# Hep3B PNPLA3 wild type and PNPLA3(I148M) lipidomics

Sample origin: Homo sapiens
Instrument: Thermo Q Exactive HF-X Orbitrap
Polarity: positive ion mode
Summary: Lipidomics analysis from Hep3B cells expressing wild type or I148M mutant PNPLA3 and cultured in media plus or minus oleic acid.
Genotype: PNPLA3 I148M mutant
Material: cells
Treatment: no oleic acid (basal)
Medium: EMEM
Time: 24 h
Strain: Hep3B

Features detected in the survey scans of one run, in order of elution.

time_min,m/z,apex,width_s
0.98,277.1281,7.6e5,8
0.98,294.1545,6.2e5,7
1.00,261.1096,3.9e6,9
1.00,322.1858,1.1e6,7
1.00,429.1906,9.1e5,9
1.00,232.1906,5.5e5,9
1.00,446.2172,5.5e5,8
1.00,447.2012,5.1e5,10
1.01,273.0907,6.5e5,8
1.03,259.1228,7.2e5,8
1.03,306.2900,4.9e5,11
1.05,228.1956,1.1e6,9
1.05,239.1276,5.0e5,9
1.05,297.1330,4.8e5,13
1.08,318.1907,8.6e5,9
1.08,357.9558,4.6e5,7
1.09,544.3628,1.7e6,10
1.09,343.2087,1.1e6,9
1.09,365.3159,1.1e6,10
1.09,366.2846,8.1e5,9
1.11,488.2639,6.5e6,10
1.11,338.2532,2.6e6,9
1.11,446.2531,2.4e6,10
1.11,514.3158,2.3e6,10
1.11,321.2268,1.0e6,8
1.11,846.4413,7.8e5,8
1.11,277.2007,7.2e5,7
1.11,230.1755,4.8e5,238
1.12,474.2845,4.6e6,10
1.12,281.1380,4.1e6,10
1.12,488.2996,3.5e6,10
1.12,294.2272,1.5e6,9
1.12,295.1172,4.9e5,8
1.14,299.1826,2.2e6,8
1.14,473.2641,1.0e6,10
1.14,322.2584,7.5e5,8
1.14,504.2763,6.4e5,12
1.15,867.3702,6.4e5,8
1.15,249.2057,4.7e5,7
1.15,214.3986,4.7e5,11
1.17,455.1659,7.1e5,10
1.17,397.2005,4.8e5,9
1.18,332.1489,2.1e6,8
1.18,225.1959,1.2e6,6
1.18,439.1990,6.6e5,10
1.18,751.3084,5.8e5,6
1.20,360.1801,2.4e6,10
1.20,315.1222,1.0e6,8
1.20,353.0781,6.6e5,8
1.20,275.2773,6.2e5,292
1.22,331.2488,1.4e6,10
1.23,313.3211,3.9e6,10
1.23,343.2953,1.9e6,8
1.23,240.2320,7.7e5,8
1.25,288.2895,2.4e6,11
1.28,314.3246,7.7e5,11
1.28,217.1622,5.0e5,7
1.30,272.2583,7.0e5,9
1.30,467.3840,5.9e5,13
1.39,306.2637,4.2e6,8
1.39,289.2371,6.0e5,7
1.40,304.2997,5.1e6,12
1.40,785.6510,5.2e5,5
1.40,230.2478,5.0e5,8
1.45,388.2115,5.2e6,10
1.45,381.1096,8.8e5,10
1.45,254.2477,6.6e5,7
1.47,387.1912,6.8e5,11
1.49,360.1803,2.8e6,10
1.49,343.1538,1.9e6,10
1.50,288.2531,2.6e6,11
1.53,542.3241,5.3e5,10
1.53,430.3477,4.9e5,14
1.55,298.2739,1.5e6,7
1.55,280.2634,1.3e6,7
1.57,312.2296,5.2e5,10
1.58,267.1719,2.4e6,10
1.60,385.2735,5.6e5,7
1.60,316.3209,5.6e5,11
1.63,371.3266,6.0e5,10
1.66,342.1674,7.0e5,10
1.66,378.3211,6.5e5,10
1.68,279.1590,4.0e6,10
1.68,301.1409,2.8e6,10
1.68,324.2168,2.7e6,10
1.68,268.2634,6.3e5,10
1.68,317.1148,6.1e5,10
1.68,323.1964,4.7e5,10
1.69,286.2738,5.7e5,8
1.74,468.3084,4.3e6,8
1.79,732.5466,6.6e5,76
1.79,568.3396,6.6e5,13
1.80,468.3892,8.8e5,50
1.82,512.4156,1.3e6,49
1.82,526.2927,5.4e5,7
1.83,393.3289,5.2e5,11
1.87,494.3240,5.5e6,11
1.88,544.3396,1.5e6,14
1.90,452.2770,6.2e5,6
1.91,502.2926,1.5e6,6
